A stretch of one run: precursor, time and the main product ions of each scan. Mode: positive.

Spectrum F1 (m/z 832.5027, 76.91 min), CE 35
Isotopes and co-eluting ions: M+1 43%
High (> 40 %): 815.3433. Low (≤ 10 %): 271.9656 289.0170 305.1387 353.2982 355.1452 395.1022 397.0999 403.6817 413.9525 427.1801 456.1935 473.5518 503.1843 507.7241 529.2497 595.3010 647.8526 664.9224 673.6876 709.5348 711.0206 758.4907 762.9236 780.5999 817.8193.

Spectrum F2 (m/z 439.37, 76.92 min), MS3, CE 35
High (> 40 %): 165.1522 211.1120. Mid (10–40 %): 155.1058 192.8297.

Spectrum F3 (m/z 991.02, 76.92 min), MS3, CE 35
High (> 40 %): 854.9856 884.1455 923.7142. Mid (10–40 %): 583.3417 584.4042 628.4464 637.4953 651.5112 657.9950 671.5564 677.5929 691.8790 697.1555 731.1113 748.1561 766.6547 773.4275 779.0637 780.0570 852.9540 905.7670 909.4778 910.0978 951.5648 974.4080. Low (≤ 10 %): 405.4964 688.6052 706.0881 722.4064 757.0640 789.3849 802.5017 833.0616 918.6971 931.0619 943.3260.

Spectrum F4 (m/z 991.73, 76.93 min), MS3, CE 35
High (> 40 %): 787.6926 855.1226 909.5173 923.5537. Mid (10–40 %): 446.2679 597.5197 632.1370 669.5043 677.5635 706.0196 748.3335 759.5697 766.4957 773.5134 785.2866 802.6730 841.8076 842.4897 855.9067 861.5287 884.0759 915.4502 924.2023 951.7520 973.2035. Low (≤ 10 %): 627.4727 661.0726 666.7126 697.5781 719.6177 788.4166 833.0966 834.1877 846.5110 860.8242 949.6744.

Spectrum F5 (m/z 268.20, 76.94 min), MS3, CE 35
High (> 40 %): 212.0959. Low (≤ 10 %): 252.1039.

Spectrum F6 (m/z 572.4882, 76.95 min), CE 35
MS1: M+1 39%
High (> 40 %): 327.3210 383.3502 439.4460. Mid (10–40 %): 299.2897 355.4194 411.4765. Low (≤ 10 %): 441.4922 467.3144 473.2019 490.5439 554.3443.

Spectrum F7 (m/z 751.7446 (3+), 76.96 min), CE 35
High (> 40 %): 991.2400 1990.9210. Mid (10–40 %): 923.6457. Low (≤ 10 %): 649.9746 687.8328 842.2719 855.1202 950.5306 1059.2476 1093.4995 1863.3319 1905.7692 1931.7355 1943.2504 1944.8967 1945.5131 1950.5315 1956.4822 1969.3025 1981.7429 1985.7245 1992.0709.

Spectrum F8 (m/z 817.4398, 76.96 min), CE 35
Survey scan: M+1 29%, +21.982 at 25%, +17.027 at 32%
High (> 40 %): 525.4993 589.1245 728.7284 735.7926 770.5112 772.9787 780.2887 785.5646 796.0141 798.5374. Mid (10–40 %): 230.2736 368.6676 429.2527 454.7244 476.1579 480.9885 630.5117 654.7365 673.1337 719.5429 739.5782 741.6902 753.5715 771.1326 773.5844 789.9061 799.6634 800.5053 808.3143. Low (≤ 10 %): 386.0359 511.2736 607.5921.

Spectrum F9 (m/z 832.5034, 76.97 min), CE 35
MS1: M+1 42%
High (> 40 %): 815.2951. Low (≤ 10 %): 269.2807 313.2383 385.2149 397.1591 417.4663 503.4501 577.2692 604.3249 621.4122 665.3854 711.1839 772.5308 797.7662 814.6050 815.9447.

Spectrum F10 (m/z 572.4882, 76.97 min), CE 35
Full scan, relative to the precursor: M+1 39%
High (> 40 %): 327.3553 383.4323 439.4664 440.4883. Mid (10–40 %): 299.1806 299.9759 328.1955 355.3950 384.3583 411.7125 412.4250 513.4196 554.0922. Low (≤ 10 %): 201.0571 236.8933 255.2849 258.7616 309.2535 331.2067 356.2721 386.0317 401.8656 443.5051 461.4705 467.7087 470.2339 471.5696 476.8919 500.7481 505.8912 508.7882 555.2222.

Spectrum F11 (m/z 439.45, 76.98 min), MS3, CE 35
High (> 40 %): 211.0482 239.0796. Mid (10–40 %): 137.2163 155.0635 169.3946 183.1084 193.4240 273.3002. Low (≤ 10 %): 297.1716.

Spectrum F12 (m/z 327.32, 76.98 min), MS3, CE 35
High (> 40 %): 155.0973. Mid (10–40 %): 95.0198 126.9510 322.7945. Low (≤ 10 %): 98.6972.

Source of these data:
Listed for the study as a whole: food metagenome, blank sample
Mass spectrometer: LTQ-FT (Thermo Fisher Scientific)
This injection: organism: food metagenome; food: Cheese (Parmesan)
Project: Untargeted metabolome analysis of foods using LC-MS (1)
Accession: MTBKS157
